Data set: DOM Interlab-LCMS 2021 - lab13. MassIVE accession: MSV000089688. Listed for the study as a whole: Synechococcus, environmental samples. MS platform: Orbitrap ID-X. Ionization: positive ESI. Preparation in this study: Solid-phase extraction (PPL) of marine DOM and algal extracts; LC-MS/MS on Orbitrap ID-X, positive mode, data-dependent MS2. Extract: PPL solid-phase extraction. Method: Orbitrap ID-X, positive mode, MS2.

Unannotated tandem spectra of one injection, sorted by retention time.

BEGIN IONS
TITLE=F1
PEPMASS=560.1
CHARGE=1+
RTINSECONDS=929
560.1 100
173.5 16
255.5 4
269.5 3
89.1 2
521.5 2
448.4 2
241.7 2
237.0 2
172.1 2
182.9 2
208.8 2
161.9 2
560.0 2
169.7 2
137.0 2
372.3 2
343.3 2
323.7 2
169.2 2
198.9 2
181.8 2
164.6 1
134.0 1
END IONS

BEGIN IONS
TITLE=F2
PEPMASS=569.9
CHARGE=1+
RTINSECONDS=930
89.1 100
133.2 97
371.6 94
177.3 27
173.5 23
569.9 11
327.5 6
87.1 6
221.4 5
130.2 5
554.0 5
283.5 4
569.9 4
END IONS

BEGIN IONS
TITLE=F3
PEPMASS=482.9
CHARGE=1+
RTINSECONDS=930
283.5 100
89.1 60
133.2 47
284.5 14
177.3 12
130.2 6
482.9 6
173.5 6
465.8 5
195.3 4
239.4 4
END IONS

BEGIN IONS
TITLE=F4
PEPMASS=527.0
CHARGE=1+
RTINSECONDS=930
327.5 100
89.1 91
133.2 87
328.5 20
177.3 18
527.0 13
134.2 7
509.9 6
239.4 6
173.5 5
90.2 4
283.5 4
173.5 4
221.4 4
173.5 3
87.1 3
END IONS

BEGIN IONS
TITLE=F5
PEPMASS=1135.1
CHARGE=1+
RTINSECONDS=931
589.1 100
588.1 87
173.5 52
1120.6 6
571.9 6
266.7 5
271.6 5
954.5 5
749.7 5
568.7 5
287.4 5
488.6 5
787.4 5
397.0 5
139.5 5
164.4 5
160.0 5
392.0 5
163.7 4
141.7 4
148.0 4
132.7 4
128.2 4
118.3 3
115.8 3
137.0 3
127.1 3
125.2 3
END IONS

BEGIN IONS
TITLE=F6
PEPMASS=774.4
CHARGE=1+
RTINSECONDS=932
774.4 100
173.5 44
578.1 33
313.6 26
146.9 15
339.6 13
146.8 13
772.0 12
620.4 12
450.9 11
268.9 11
199.1 11
400.6 11
405.1 11
306.7 10
155.6 9
199.0 9
145.5 9
163.5 8
127.3 8
173.5 8
122.8 7
131.2 7
115.9 7
118.8 6
109.5 6
95.2 6
116.0 6
86.9 5
END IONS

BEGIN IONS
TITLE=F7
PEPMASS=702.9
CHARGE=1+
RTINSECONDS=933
355.4 100
359.4 58
371.5 54
299.4 53
429.5 44
285.3 39
223.3 37
356.4 35
114.2 32
445.6 21
372.5 21
225.3 19
430.5 18
360.4 17
297.4 13
167.2 13
91.1 12
300.4 11
446.6 11
190.3 9
382.4 9
373.5 9
286.3 7
322.4 7
224.3 6
239.3 5
326.4 5
303.3 5
308.3 4
269.2 4
89.1 4
133.2 4
298.4 4
149.2 3
703.2 3
END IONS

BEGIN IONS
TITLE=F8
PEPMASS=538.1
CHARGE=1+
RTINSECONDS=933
282.6 100
299.6 38
281.6 35
538.1 33
283.6 22
300.6 9
173.5 4
END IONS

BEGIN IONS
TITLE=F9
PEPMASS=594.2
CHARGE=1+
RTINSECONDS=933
310.6 100
309.6 32
327.7 29
594.2 28
311.6 22
328.7 7
END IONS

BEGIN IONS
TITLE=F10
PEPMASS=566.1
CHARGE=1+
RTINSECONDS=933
310.6 100
282.6 100
566.1 73
281.6 33
299.6 32
309.6 32
327.7 30
311.6 24
283.6 20
328.7 8
300.6 7
END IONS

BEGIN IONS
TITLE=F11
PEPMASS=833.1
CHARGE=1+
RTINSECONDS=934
355.4 100
299.4 59
356.4 47
285.3 27
239.3 27
221.3 26
359.4 20
225.3 18
415.4 17
281.3 15
503.6 14
167.2 14
300.4 13
429.5 13
149.2 11
173.5 10
91.1 10
590.1 10
360.4 9
345.3 9
222.3 7
504.6 7
282.3 7
430.5 7
240.3 6
416.4 6
322.4 6
578.7 5
373.4 5
286.3 5
146.9 5
173.6 5
401.4 5
341.4 4
226.3 4
391.6 4
END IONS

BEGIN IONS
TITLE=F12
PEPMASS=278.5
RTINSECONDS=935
219.3 100
278.5 70
166.3 55
201.2 35
151.2 19
173.5 13
178.1 4
100.4 4
106.0 4
270.2 4
77.3 4
60.4 4
68.0 4
68.1 4
91.8 4
109.0 4
173.5 4
149.4 3
END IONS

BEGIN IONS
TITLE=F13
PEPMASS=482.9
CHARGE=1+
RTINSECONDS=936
283.5 100
89.1 55
133.2 45
177.3 16
284.5 13
173.5 9
130.2 6
465.8 6
482.9 5
239.4 5
END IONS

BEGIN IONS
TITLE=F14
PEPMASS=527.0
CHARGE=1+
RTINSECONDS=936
327.5 100
89.1 80
133.2 70
328.5 21
177.3 19
527.0 18
173.5 13
283.5 5
509.9 5
90.2 4
239.4 4
134.2 4
221.4 3
510.9 3
END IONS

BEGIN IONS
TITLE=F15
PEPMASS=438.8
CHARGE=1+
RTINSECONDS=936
239.4 100
89.1 49
133.2 38
240.4 9
357.5 8
421.8 6
177.3 5
195.3 3
END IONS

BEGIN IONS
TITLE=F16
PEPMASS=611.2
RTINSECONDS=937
566.1 100
282.6 77
310.6 76
567.1 48
327.7 37
281.6 35
299.6 32
309.6 29
279.5 27
311.6 19
311.6 16
283.6 16
280.5 8
328.7 7
300.6 7
312.6 6
183.3 6
95.2 4
173.5 4
261.5 3
356.4 3
END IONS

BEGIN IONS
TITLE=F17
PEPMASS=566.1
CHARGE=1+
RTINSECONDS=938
310.6 100
282.6 99
566.1 64
281.6 33
299.6 32
309.6 32
327.7 30
311.6 23
283.6 20
328.7 9
300.6 7
END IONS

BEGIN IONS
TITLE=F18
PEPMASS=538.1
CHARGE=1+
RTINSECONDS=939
283.6 100
282.6 85
282.6 32
300.6 31
281.6 28
299.6 23
284.6 11
173.5 8
301.6 4
END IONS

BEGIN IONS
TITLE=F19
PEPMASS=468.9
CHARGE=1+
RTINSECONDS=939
283.5 100
89.1 62
133.2 42
177.3 18
284.5 15
451.8 12
239.4 12
468.9 8
195.3 5
END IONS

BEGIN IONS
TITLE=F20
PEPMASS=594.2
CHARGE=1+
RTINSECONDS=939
310.6 100
594.2 34
327.7 30
309.6 30
311.6 21
328.7 7
173.5 4
173.5 3
END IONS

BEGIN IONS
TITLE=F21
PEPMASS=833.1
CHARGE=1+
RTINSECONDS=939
355.4 100
299.4 55
356.4 38
239.3 25
359.4 23
221.3 22
285.3 22
225.3 17
167.2 16
173.5 16
149.2 15
281.3 14
300.4 13
345.3 12
173.5 11
91.1 10
429.5 10
360.4 10
415.4 8
590.1 8
286.3 7
240.3 7
419.4 6
416.4 6
373.4 6
295.4 6
222.3 6
503.6 6
504.6 6
430.5 5
277.5 5
226.3 5
114.2 5
341.4 4
190.3 4
282.3 4
END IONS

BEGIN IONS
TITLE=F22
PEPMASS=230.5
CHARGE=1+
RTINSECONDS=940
230.5 100
58.1 64
173.5 27
173.5 14
62.1 12
122.1 7
121.1 6
114.9 6
97.4 5
137.3 4
92.8 4
104.8 4
END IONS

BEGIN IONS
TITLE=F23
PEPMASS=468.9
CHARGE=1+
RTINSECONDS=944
283.5 100
89.1 69
133.2 47
177.3 15
284.5 13
173.5 13
451.8 11
239.4 11
130.2 7
468.9 5
195.3 4
END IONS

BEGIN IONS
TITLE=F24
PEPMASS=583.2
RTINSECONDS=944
282.6 100
538.1 79
299.6 55
539.1 44
281.6 42
283.6 23
300.6 12
173.5 7
173.5 4
538.1 4
END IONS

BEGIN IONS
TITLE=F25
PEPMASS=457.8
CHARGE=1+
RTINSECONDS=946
457.8 100
308.6 26
173.5 19
457.7 8
457.8 7
130.1 6
67.7 6
153.0 6
411.2 5
89.1 5
85.0 5
68.5 5
389.1 5
252.2 5
411.0 5
117.3 5
89.7 5
92.0 5
177.6 5
86.4 4
173.5 4
END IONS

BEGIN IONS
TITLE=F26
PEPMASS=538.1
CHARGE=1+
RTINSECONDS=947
282.6 100
538.1 37
299.6 35
281.6 34
283.6 21
300.6 8
END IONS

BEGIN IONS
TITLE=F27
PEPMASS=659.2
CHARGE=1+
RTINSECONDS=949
133.2 100
89.1 87
459.7 67
177.3 35
659.2 33
173.5 15
146.8 11
614.2 9
460.7 9
371.6 8
641.9 7
87.1 7
83.2 7
581.8 7
364.4 6
101.2 6
541.1 6
284.9 6
142.7 6
178.3 6
121.4 6
414.9 6
275.3 6
92.4 6
137.3 5
114.1 5
109.2 5
146.9 5
146.9 5
99.1 5
END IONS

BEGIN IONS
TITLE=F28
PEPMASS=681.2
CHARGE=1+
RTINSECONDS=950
495.8 100
664.1 69
551.9 65
665.1 52
608.0 49
173.5 36
439.6 34
609.0 34
496.8 32
173.5 27
552.9 20
440.6 11
590.2 9
383.5 8
310.6 7
433.1 7
233.5 6
162.9 6
416.8 6
92.5 6
102.7 6
318.2 5
87.2 5
145.0 5
87.3 5
END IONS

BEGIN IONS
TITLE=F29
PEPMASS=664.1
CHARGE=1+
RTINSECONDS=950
495.8 100
551.9 55
439.6 50
664.1 44
608.0 37
496.8 36
609.0 23
552.9 21
173.5 17
383.5 15
440.6 12
161.8 6
97.5 5
130.4 5
323.1 5
565.4 5
114.6 5
113.2 5
199.6 5
141.9 5
179.6 5
183.0 5
96.8 5
101.9 4
END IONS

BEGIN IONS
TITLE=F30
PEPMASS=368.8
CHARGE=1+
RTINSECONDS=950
368.8 100
173.5 25
101.2 14
368.8 7
324.6 6
355.8 5
320.5 5
217.9 5
162.3 5
164.5 5
176.5 5
98.5 5
76.2 5
78.8 5
75.5 4
252.4 4
80.9 4
105.8 4
332.8 4
119.3 4
89.1 4
END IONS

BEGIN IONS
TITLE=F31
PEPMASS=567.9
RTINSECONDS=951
567.9 100
568.1 20
283.6 11
311.6 10
282.6 9
312.6 6
535.8 6
310.6 5
284.6 5
538.1 5
282.6 4
173.5 4
503.7 4
300.6 3
536.8 3
281.6 3
310.6 3
299.6 3
328.7 2
465.7 2
504.7 2
311.6 2
451.7 2
301.6 2
283.6 2
508.8 1
421.7 1
538.8 1
309.6 1
539.8 1
329.7 1
327.7 1
568.2 1
466.7 1
295.9 1
422.7 1
END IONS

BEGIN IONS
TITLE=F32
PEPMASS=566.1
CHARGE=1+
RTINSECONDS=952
282.6 100
538.1 76
299.6 48
281.6 40
283.6 32
311.6 26
312.6 23
284.6 18
310.6 16
173.5 12
300.6 12
328.7 11
535.8 9
536.8 8
310.6 8
329.7 7
503.7 5
465.7 5
309.6 5
311.6 5
301.6 5
283.6 4
327.7 4
539.8 4
END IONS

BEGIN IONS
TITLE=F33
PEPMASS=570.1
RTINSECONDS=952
371.6 100
133.2 67
89.1 66
539.1 23
177.3 23
283.6 20
282.6 18
540.1 8
281.6 6
327.5 6
554.0 6
300.6 6
299.6 6
282.6 5
283.5 5
569.9 5
87.1 4
146.8 3
END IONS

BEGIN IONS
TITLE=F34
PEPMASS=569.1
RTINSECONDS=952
282.6 100
538.1 74
281.6 41
299.6 41
539.1 40
568.9 36
283.6 22
173.5 19
300.6 13
569.1 11
312.6 6
173.5 6
310.6 3
END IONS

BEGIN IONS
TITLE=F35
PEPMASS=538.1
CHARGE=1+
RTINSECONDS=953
282.6 100
281.6 33
538.1 32
299.6 30
283.6 20
300.6 7
END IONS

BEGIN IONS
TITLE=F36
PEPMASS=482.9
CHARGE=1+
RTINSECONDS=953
283.5 100
89.1 69
133.2 51
177.3 16
284.5 14
482.9 7
357.5 7
173.5 6
465.8 4
239.4 4
195.3 4
134.2 3
END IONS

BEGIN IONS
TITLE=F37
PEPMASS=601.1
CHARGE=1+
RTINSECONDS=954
560.1 100
561.1 54
415.7 14
89.1 13
133.2 13
173.5 9
601.1 7
177.3 5
416.7 3
END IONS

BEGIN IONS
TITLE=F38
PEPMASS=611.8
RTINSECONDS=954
355.4 100
356.4 93
357.4 47
173.5 39
611.8 35
567.1 32
285.3 31
239.3 26
91.1 23
221.3 22
299.4 21
286.3 21
173.5 20
149.2 14
222.3 13
300.4 13
283.6 12
282.6 11
240.3 11
310.6 10
287.3 9
420.4 8
299.6 8
281.3 8
241.3 8
167.2 7
374.5 7
416.5 7
114.2 7
311.6 6
300.6 6
539.1 5
301.4 5
282.3 5
419.4 5
373.4 4
END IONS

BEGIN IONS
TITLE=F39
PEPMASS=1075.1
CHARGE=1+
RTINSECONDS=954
282.6 100
538.1 61
539.1 41
281.6 36
299.6 34
283.6 30
300.6 10
173.5 5
146.9 4
289.0 4
833.1 4
146.8 3
284.1 3
532.6 3
427.5 3
433.6 3
585.2 3
659.9 3
507.7 3
355.4 3
358.1 3
240.7 3
178.0 3
END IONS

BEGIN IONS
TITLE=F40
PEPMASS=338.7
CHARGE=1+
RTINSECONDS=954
338.7 100
173.5 36
69.1 32
97.2 30
83.2 29
321.6 29
303.6 20
95.2 17
81.2 16
109.2 16
173.5 16
71.2 15
135.3 15
111.2 14
121.2 14
149.3 11
114.2 11
324.7 7
314.3 7
144.0 6
286.3 6
END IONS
